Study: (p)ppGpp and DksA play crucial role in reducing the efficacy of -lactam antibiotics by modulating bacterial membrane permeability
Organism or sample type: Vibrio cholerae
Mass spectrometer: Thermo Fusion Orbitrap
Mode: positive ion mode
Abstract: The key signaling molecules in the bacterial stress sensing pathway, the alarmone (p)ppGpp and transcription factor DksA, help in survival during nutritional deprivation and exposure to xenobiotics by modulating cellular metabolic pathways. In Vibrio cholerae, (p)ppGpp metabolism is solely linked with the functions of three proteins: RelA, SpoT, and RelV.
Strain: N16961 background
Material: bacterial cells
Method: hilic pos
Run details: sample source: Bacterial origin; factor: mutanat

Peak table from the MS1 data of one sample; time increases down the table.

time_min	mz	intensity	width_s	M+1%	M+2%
7.43	793.467	3.8e4	9	-	-
7.43	547.458	3.6e4	14	-	-
7.43	699.483	3.4e4	9	-	-
7.43	328.936	3.4e4	14	-	-
7.43	574.963	3.3e4	9	-	-
7.43	187.145	3.2e4	14	-	-
7.43	105.055	2.8e4	16	-	-
7.45	516.966	7.7e4	7	-	-
7.45	517.935	7.1e4	5	-	-
7.45	640.940	7.0e4	14	-	-
7.45	734.923	5.9e4	16	-	-
7.45	185.115	2.4e4	7	-	-
7.48	348.926	7.1e4	5	-	-
7.48	202.943	6.8e4	19	-	-
7.48	130.958	3.0e4	5	-	-
7.51	292.876	7.8e4	5	-	-
7.51	226.905	7.1e4	5	-	-
7.51	290.884	6.7e4	7	-	-
7.51	340.882	5.1e4	5	-	-
7.51	334.874	5.1e4	7	-	-
7.51	146.926	4.9e4	11	-	-
7.51	258.936	3.4e4	7	-	-
7.51	153.063	2.7e4	11	-	-
7.51	284.889	2.7e4	11	-	-
7.51	398.841	2.6e4	5	-	-
7.51	262.982	2.5e4	7	-	-
7.51	186.912	2.5e4	7	-	-
7.51	294.874	2.4e4	5	-	-
7.51	252.928	2.3e4	5	-	-
7.51	416.877	2.0e4	5	-	-
7.51	228.902	2.0e4	5	-	-
7.51	220.941	1.7e4	9	-	-
7.54	184.920	8.6e4	9	-	-
7.54	308.850	5.1e4	7	-	-
7.54	242.879	5.1e4	9	-	-
7.54	218.917	2.1e4	14	-	-
7.54	306.858	2.0e4	12	-	-
7.54	348.843	2.0e4	7	-	-
7.54	348.869	2.0e4	9	-	-
7.54	372.830	1.5e4	9	-	-
7.54	366.809	1.4e4	9	-	-
7.54	454.833	1.4e4	5	-	-
7.54	244.876	1.3e4	11	-	-
7.54	324.882	1.2e4	7	-	-
7.54	286.868	1.1e4	7	-	-
7.57	266.866	5.2e4	14	-	-
7.57	324.824	3.1e4	16	-	-
7.57	202.886	2.2e4	12	-	-
7.57	300.837	1.9e4	11	-	-
7.57	138.938	1.9e4	25	-	-
7.57	111.055	1.7e4	83	-	-
7.57	350.848	1.6e4	11	-	-
7.57	326.822	1.3e4	12	-	-
7.57	274.274	1.2e4	82	-	-
7.57	364.817	1.2e4	11	-	-
7.57	302.834	1.2e4	11	-	-
7.57	283.019	1.1e4	20	-	-
7.57	262.842	9.4e3	11	-	-
7.57	558.831	9.1e3	7	-	-
7.57	554.790	9.0e3	7	-	-
7.57	532.808	7.5e3	12	-	-
7.57	384.780	7.5e3	14	-	-
7.57	506.784	6.8e3	9	-	-
7.57	220.914	6.7e3	11	-	-
7.57	570.763	6.7e3	14	-	-
7.57	406.828	6.5e3	9	-	-
7.57	186.160	6.3e3	20	-	-
7.60	200.894	3.8e4	23	-	-
7.60	258.853	3.3e4	18	-	-
7.60	74.060	2.7e4	190	-	-
7.60	316.811	1.9e4	16	-	-
7.60	260.845	1.8e4	14	-	-
7.60	300.863	1.7e4	20	-	-
7.60	318.808	1.3e4	12	-	-
7.60	98.919	1.2e4	41	-	-
7.60	83.061	1.1e4	240	-	-
7.60	260.850	1.1e4	20	-	-
7.60	131.118	1.0e4	62	-	-
7.60	408.807	9.8e3	11	-	-
7.60	194.873	8.7e3	25	-	-
7.60	364.843	8.6e3	21	-	-
7.60	528.766	8.4e3	12	-	-
7.60	320.800	8.4e3	11	-	-
7.60	195.122	8.2e3	44	-	-
7.60	486.781	7.9e3	14	-	-
7.60	360.801	5.8e3	18	-	-
7.60	611.185	5.6e3	37	-	-
7.63	96.922	2.6e4	128	-	-
7.63	238.863	1.2e4	20	-	-
7.63	382.783	1.1e4	14	-	-
7.63	340.856	9.5e3	20	-	-
7.63	242.904	6.4e3	23	-	-
7.63	424.781	6.3e3	14	-	-
7.63	548.782	6.0e3	21	-	-
7.63	574.805	5.4e3	12	-	-
7.66	180.904	3.1e4	37	-	-
7.66	393.286	2.8e4	243	-	-
7.66	282.840	2.7e4	41	-	-
7.66	215.223	2.7e4	186	-	-
7.66	340.798	1.9e4	28	-	-
7.66	473.265	1.4e4	113	-	-
7.66	302.842	9.3e3	18	-	-
7.66	298.871	8.0e3	37	-	-
7.66	366.822	7.9e3	25	-	-
7.66	360.978	7.8e3	112	-	-
7.66	380.791	7.4e3	23	-	-
7.66	290.277	6.9e3	78	-	-
7.66	202.892	5.7e3	20	-	-
7.69	203.223	5.7e4	717	14	-
7.69	276.819	1.8e4	27	-	-
7.69	127.123	1.3e4	53	-	-
7.69	278.816	1.2e4	30	-	-
7.69	336.774	1.0e4	20	-	-
7.69	334.777	1.0e4	18	-	-
7.69	356.830	7.8e3	25	-	-
7.72	162.900	3.2e4	55	-	-
7.72	274.827	2.4e4	48	-	-
7.72	158.922	2.2e4	64	-	-
7.72	148.060	1.4e4	90	-	-
7.72	399.145	1.3e4	21	-	-
7.72	138.066	1.1e4	101	-	-
7.72	398.757	8.8e3	30	-	-
7.72	210.847	8.6e3	44	-	-
7.72	400.754	8.5e3	20	-	-
7.72	374.795	8.3e3	20	-	-
7.72	312.795	8.3e3	34	-	-
7.72	268.805	8.2e3	35	-	-
7.72	289.141	6.7e3	117	-	-
7.72	496.734	5.7e3	16	-	-
7.75	218.860	1.7e4	37	-	-
7.75	350.751	1.3e4	39	-	-
7.75	414.731	9.6e3	28	-	-
7.75	195.123	7.4e3	46	-	-
7.75	212.844	6.8e3	28	-	-
7.75	284.838	6.1e3	34	-	-
7.75	376.775	6.1e3	27	-	-
7.75	502.755	5.9e3	23	-	-
7.75	440.755	5.4e3	14	-	-
7.75	154.134	5.4e3	11	-	-
7.75	576.688	5.3e3	12	-	-
7.78	297.058	1.0e4	69	-	-
7.78	342.796	9.7e3	28	-	-
7.78	354.746	7.2e3	18	-	-
7.78	380.817	6.5e3	39	-	-
7.78	564.755	6.3e3	41	-	-
7.81	432.238	4.7e4	204	-	-
7.81	356.772	1.3e4	51	-	-
7.81	234.891	9.6e3	59	-	-
7.81	512.708	5.6e3	16	-	-
7.81	466.681	5.6e3	34	-	-
7.84	415.212	3.2e4	209	30	-
7.84	276.824	9.6e3	59	-	-
7.84	243.027	8.8e3	64	-	-
7.84	358.770	7.8e3	46	-	-
7.84	270.803	6.6e3	41	-	-
7.84	318.816	6.5e3	48	-	-
7.84	372.804	6.5e3	44	-	-
7.84	213.207	5.8e3	160	-	-
7.84	538.732	5.3e3	30	-	-
7.87	216.868	2.0e4	149	-	-
7.87	271.131	1.3e4	165	-	-
7.87	141.139	9.7e3	14	-	-
7.87	444.405	8.4e3	25	-	-
7.87	452.705	5.7e3	27	-	-
7.90	332.785	1.6e4	34	-	-
7.90	254.837	1.3e4	48	-	-
7.90	352.748	1.2e4	35	-	-
7.90	334.782	1.1e4	30	-	-
7.90	344.735	6.8e3	37	-	-
7.90	450.708	5.8e3	18	-	-
7.90	552.661	5.7e3	39	-	-
7.90	536.687	5.5e3	18	-	-
7.90	554.706	5.4e3	108	-	-
7.93	234.834	1.7e4	158	-	-
7.93	294.790	1.7e4	48	-	-
7.93	314.217	1.2e4	66	-	-
7.93	284.779	1.1e4	67	-	-
7.93	292.798	1.0e4	316	-	-
7.93	416.728	7.6e3	32	-	-
7.93	320.975	7.6e3	71	-	-
7.93	390.770	6.9e3	96	-	-
7.93	400.941	6.3e3	44	-	-
7.93	394.746	5.3e3	80	-	-
7.96	156.077	2.1e4	90	-	-
7.96	292.793	2.1e4	48	-	-
7.96	152.092	1.5e4	9	-	-
7.96	316.837	1.1e4	37	-	-
7.96	261.037	9.7e3	78	-	-
7.96	328.769	8.0e3	66	-	-
7.96	530.679	6.1e3	51	-	-
7.99	94.930	5.5e4	74	-	-
7.99	137.046	1.3e4	218	-	-
7.99	152.888	9.7e3	142	-	-
7.99	278.064	8.6e3	44	-	-
7.99	330.767	7.7e3	76	-	-
7.99	211.192	7.7e3	57	-	-
7.99	306.740	6.7e3	103	-	-
7.99	302.746	6.6e3	209	-	-
7.99	426.681	6.2e3	43	-	-
7.99	494.703	6.1e3	11	-	-
7.99	247.165	6.0e3	46	-	-
7.99	113.071	5.7e3	83	-	-
8.02	348.759	1.2e4	48	-	-
8.02	286.777	9.1e3	80	-	-
8.02	394.290	8.9e3	64	-	-
8.02	272.808	7.6e3	71	-	-
8.02	108.056	7.6e3	66	-	-
8.02	418.773	6.4e3	25	-	-
8.05	298.814	1.5e4	252	-	-
8.05	484.254	7.5e3	53	-	-
8.05	115.050	6.3e3	174	-	-
8.05	492.705	5.9e3	48	-	-
8.08	136.062	4.5e4	751	-	-
8.08	366.725	1.1e4	83	-	-
8.08	542.611	6.2e3	41	-	-
8.08	290.813	5.7e3	37	-	-
8.08	315.212	5.7e3	71	-	-
8.10	86.097	8.0e3	142	-	-
8.10	236.832	7.5e3	87	-	-
8.10	198.876	6.8e3	96	-	-
8.10	155.143	6.6e3	195	-	-
8.10	370.720	6.5e3	82	-	-
8.10	294.855	5.9e3	43	-	-
8.10	580.729	5.3e3	67	-	-
8.13	196.878	3.7e4	106	-	-
8.13	350.757	8.9e3	51	-	-
8.13	392.749	6.7e3	59	-	-
8.13	466.140	5.5e3	14	-	-
8.16	368.722	1.3e4	50	-	-
8.16	360.709	7.3e3	145	-	-
8.16	468.679	6.3e3	129	-	-
8.16	404.699	5.4e3	105	-	-
8.16	288.774	5.3e3	18	-	-
8.16	568.635	5.3e3	89	-	-
8.19	310.764	1.9e4	241	-	-
8.19	392.767	6.7e3	43	-	-
8.22	133.134	9.9e3	55	-	-
8.22	116.053	7.6e3	186	-	-
8.22	200.184	5.6e3	121	-	-
8.25	203.085	1.1e4	99	-	-
8.25	332.811	8.9e3	135	-	-
8.25	144.102	5.6e3	18	-	-
8.28	161.128	9.2e3	7	-	-
8.28	176.093	6.7e3	177	-	-
8.28	308.784	5.8e3	105	-	-
8.28	444.652	5.4e3	69	-	-
8.31	442.655	7.6e3	124	-	-
8.31	298.993	7.5e3	48	-	-
8.31	112.076	7.0e3	59	-	-
8.31	544.656	5.8e3	19	-	-
8.34	290.800	1.8e4	250	-	-
8.34	270.810	1.4e4	122	-	-
8.34	228.818	1.3e4	193	-	-
8.34	90.055	1.1e4	414	-	-
8.34	214.850	8.9e3	161	-	-
8.34	434.747	6.0e3	224	-	-
8.34	306.264	5.8e3	204	-	-
8.34	494.703	5.4e3	23	-	-
8.37	174.896	3.4e4	183	-	-
8.37	191.104	5.9e3	12	-	-
8.40	133.097	1.9e4	14	-	-
8.40	358.980	1.5e4	154	-	-
8.40	306.787	9.2e3	113	-	-
8.40	310.829	5.3e3	19	-	-
8.43	116.071	2.1e4	19	-	-
8.43	213.185	5.3e3	16	-	-
8.46	112.051	1.1e4	236	-	-
8.46	265.207	9.6e3	67	-	-
8.46	276.253	9.3e3	73	-	-
8.49	132.102	1.6e4	346	-	-
8.49	433.242	1.4e4	160	-	-
8.49	346.741	9.4e3	142	-	-
8.49	242.284	8.9e3	215	-	-
8.49	145.134	5.6e3	46	-	-
8.52	130.086	6.9e4	14	-	-
8.52	102.091	5.7e4	14	-	-
8.52	280.983	1.5e4	11	-	-
8.52	296.957	1.3e4	12	-	-
8.52	115.087	1.1e4	48	-	-
8.52	129.102	8.1e3	44	-	-
8.52	356.913	8.1e3	11	-	-
8.52	223.025	7.6e3	11	-	-
8.52	298.955	7.4e3	11	-	-
8.52	166.052	5.7e3	92	-	-
8.55	84.081	3.8e4	16	-	-
8.55	128.071	1.7e4	16	-	-
8.55	99.092	1.6e4	16	-	-
8.55	354.916	1.1e4	11	-	-
8.55	175.133	1.1e4	85	-	-
8.55	207.051	1.1e4	12	-	-
8.55	336.949	8.4e3	44	-	-
8.55	85.065	5.7e3	14	-	-
8.58	90.111	7.3e3	113	-	-
8.61	191.139	1.4e4	14	-	-
8.61	189.160	8.3e3	16	-	-
8.61	129.114	8.2e3	9	-	-
8.61	146.092	5.9e3	16	-	-
8.64	127.098	4.2e4	12	-	-
8.64	70.065	1.8e4	14	-	-
8.64	112.087	1.7e4	14	-	-
8.64	232.166	1.2e4	9	-	-
8.64	213.075	1.2e4	12	-	-
8.64	226.159	6.4e3	119	-	-
8.64	372.319	5.5e3	154	-	-
8.67	73.084	8.3e3	105	-	-
8.67	315.253	6.0e3	59	-	-
8.67	98.060	5.3e3	46	-	-
8.70	235.190	5.3e3	124	-	-
8.73	416.915	6.6e3	179	-	-
8.73	378.675	5.3e3	158	-	-
8.76	255.243	7.7e3	110	-	-
8.78	212.852	3.6e4	94	-	-
8.78	195.123	1.0e4	25	-	-
8.78	263.249	9.7e3	92	-	-
8.78	364.733	9.3e3	160	-	-
8.78	418.676	6.6e3	83	-	-
8.81	572.677	6.5e3	106	-	-
8.84	380.673	5.9e3	119	-	-
8.87	308.767	2.1e4	369	-	-
8.87	546.653	6.3e3	245	-	-
8.90	195.123	1.0e4	73	-	-
8.90	309.247	7.0e3	53	-	-
8.93	118.086	1.8e4	742	-	-
8.93	374.744	7.5e3	32	-	-
8.93	280.276	5.3e3	28	-	-
8.96	169.122	5.3e3	14	-	-
8.99	122.081	5.9e4	335	-	-
8.99	334.790	7.3e3	215	-	-
9.02	372.746	9.9e3	195	-	-
9.02	251.205	8.7e3	484	-	-
9.02	276.253	8.6e3	92	-	-
9.02	268.104	5.3e3	37	-	-
9.11	176.894	6.3e3	137	-	-
9.11	200.128	5.7e3	98	-	-
9.14	344.743	1.2e4	119	-	-
9.14	167.107	5.7e3	62	-	-
9.14	274.246	5.5e3	286	-	-
9.17	297.229	1.1e4	14	-	-
9.20	382.699	1.2e4	300	-	-
9.20	420.673	8.1e3	101	-	-
9.20	283.213	7.2e3	14	-	-
9.23	684.566	5.5e3	23	-	-
9.23	221.154	5.3e3	90	-	-
9.29	510.677	5.9e3	108	-	-
9.29	85.076	5.3e3	69	-	-
9.32	570.680	6.6e3	122	-	-
9.32	392.288	5.9e3	53	-	-
9.35	544.656	6.3e3	21	-	-
9.38	366.731	7.5e3	117	-	-
9.38	406.744	6.7e3	231	-	-
9.38	558.585	5.9e3	140	-	-
9.38	608.636	5.5e3	23	-	-
9.43	171.149	5.5e4	318	-	-
9.43	538.162	6.5e3	57	-	-
9.46	203.085	9.7e3	20	-	-
9.46	203.081	7.8e3	20	-	-
9.46	460.626	6.3e3	82	-	-
9.49	263.249	8.5e3	39	-	-
9.49	360.717	8.4e3	247	-	-
9.52	178.873	4.0e4	800	-	-
9.52	96.928	1.1e4	829	-	-
9.52	282.279	6.5e3	207	-	-
9.55	286.784	1.4e4	208	-	-
9.61	175.133	1.3e4	66	-	-
9.61	392.288	6.6e3	23	-	-
9.64	250.865	1.1e4	410	-	-
9.64	378.681	7.2e3	64	-	-
9.64	243.232	6.0e3	14	-	-
9.64	392.652	5.4e3	172	-	-
9.67	212.852	3.4e4	177	-	-
9.70	265.207	6.9e3	74	-	-
9.70	215.673	6.2e3	94	-	-
9.73	424.697	7.8e3	394	-	-
9.73	468.582	7.1e3	48	-	-
9.73	584.609	6.5e3	220	-	-
9.76	306.774	1.6e4	373	-	-
9.76	386.694	8.4e3	154	-	-
9.76	263.249	8.2e3	14	-	-
9.76	322.761	5.7e3	156	-	-
9.79	98.071	7.2e3	181	-	-
9.85	261.037	5.3e3	41	-	-
9.88	486.553	5.8e3	66	-	-
9.88	218.034	5.7e3	28	-	-
9.94	134.081	6.5e3	172	-	-
9.94	87.044	5.6e3	67	-	-
9.94	538.163	5.2e3	71	-	-
9.97	186.160	1.3e4	142	-	-
9.97	191.128	5.3e3	103	-	-
10.00	392.749	5.2e3	11	-	-
10.03	402.668	7.8e3	121	-	-
10.03	374.686	6.7e3	21	-	-
10.06	263.249	8.0e3	35	-	-
10.06	221.138	6.7e3	360	-	-
10.11	362.714	7.9e3	161	-	-
10.11	125.107	6.0e3	380	-	-
10.17	384.696	1.5e4	259	-	-
10.17	408.723	8.3e3	295	-	-
10.17	118.094	7.6e3	167	-	-
10.17	418.676	5.9e3	41	-	-
10.23	195.123	8.8e3	30	-	-
